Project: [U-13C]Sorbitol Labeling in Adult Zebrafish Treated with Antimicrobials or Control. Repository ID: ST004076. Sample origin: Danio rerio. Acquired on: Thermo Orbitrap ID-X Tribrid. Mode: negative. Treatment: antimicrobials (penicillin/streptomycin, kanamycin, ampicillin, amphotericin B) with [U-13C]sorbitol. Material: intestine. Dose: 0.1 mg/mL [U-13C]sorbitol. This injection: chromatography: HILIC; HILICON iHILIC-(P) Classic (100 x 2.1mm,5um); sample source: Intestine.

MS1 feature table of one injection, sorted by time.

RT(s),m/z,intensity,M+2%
450,96.922,4.4e3,-
450,142.998,5.5e3,-
451,78.959,9.2e3,-
451,174.012,6.0e3,-
451,128.010,3.5e3,-
451,119.947,3.5e3,-
452,151.043,3.6e3,-
453,127.897,9.1e3,-
453,143.071,5.2e3,-
453,195.088,3.5e3,-
453,136.863,5.0e3,-
453,121.031,4.2e3,-
454,72.943,1.2e4,-
454,187.061,1.0e4,-
454,146.866,6.0e3,-
454,142.973,4.9e3,-
454,75.009,4.6e3,-
454,246.058,3.7e3,-
455,322.123,1.3e4,-
455,132.946,5.1e3,-
455,162.840,3.5e3,-
456,135.030,9.6e4,-
456,237.088,8.0e3,-
456,208.934,5.7e3,-
456,118.001,5.7e3,-
456,140.976,5.0e3,-
456,215.027,4.3e3,-
456,174.957,4.0e4,-
456,163.025,1.1e4,-
456,173.093,4.5e3,-
456,246.057,4.5e3,-
457,98.967,2.5e4,-
457,120.038,2.0e4,-
457,116.972,1.2e4,-
457,338.109,8.6e3,-
458,70.946,1.8e4,-
458,316.117,3.7e3,-
458,101.024,3.0e4,-
458,120.039,1.4e4,-
458,215.038,1.2e4,-
458,218.033,8.5e3,-
458,217.035,5.9e3,-
458,292.072,3.8e3,-
459,161.045,1.7e4,-
459,71.014,7.2e3,-
459,197.809,3.7e3,-
460,92.928,8.6e4,-
460,239.077,3.2e4,-
460,143.035,1.7e4,-
460,374.086,6.7e3,-
460,144.869,5.7e3,-
460,192.958,4.9e3,-
460,96.971,3.7e3,-
461,121.031,4.4e3,-
462,68.996,2.4e4,-
462,115.040,5.1e3,-
462,195.812,4.3e3,-
462,87.009,1.0e4,-
462,215.039,1.0e4,-
462,75.009,7.5e3,-
462,217.036,4.6e3,-
463,215.039,7.7e3,-
464,162.839,7.6e3,-
464,199.035,5.5e3,-
464,459.139,8.9e3,44
464,160.842,8.7e3,-
464,110.976,5.3e3,-
464,112.999,5.3e3,-
464,71.014,3.6e3,-
464,187.062,3.5e3,-
465,96.970,1.2e5,-
465,242.052,2.9e4,-
465,130.957,1.6e4,-
465,167.836,9.0e3,-
465,80.965,6.8e3,-
465,132.030,5.7e3,-
465,182.930,5.4e3,-
465,153.868,4.2e3,-
465,209.950,4.0e3,-
465,99.008,3.8e3,-
465,226.997,1.1e5,20
465,136.892,3.9e4,-
465,197.808,2.3e4,-
465,195.811,1.7e4,-
465,129.019,1.4e4,-
465,199.805,9.8e3,-
465,191.019,8.4e3,-
465,169.834,7.7e3,-
465,209.949,6.5e3,-
465,136.863,5.2e3,-
465,171.832,5.1e3,-
465,170.833,4.5e3,-
465,179.060,3.9e3,-
466,130.087,2.9e4,-
466,147.030,1.3e4,-
466,141.019,9.1e3,-
466,135.895,8.0e3,-
466,205.083,6.1e3,-
466,329.152,4.9e3,33
466,130.061,3.9e3,-
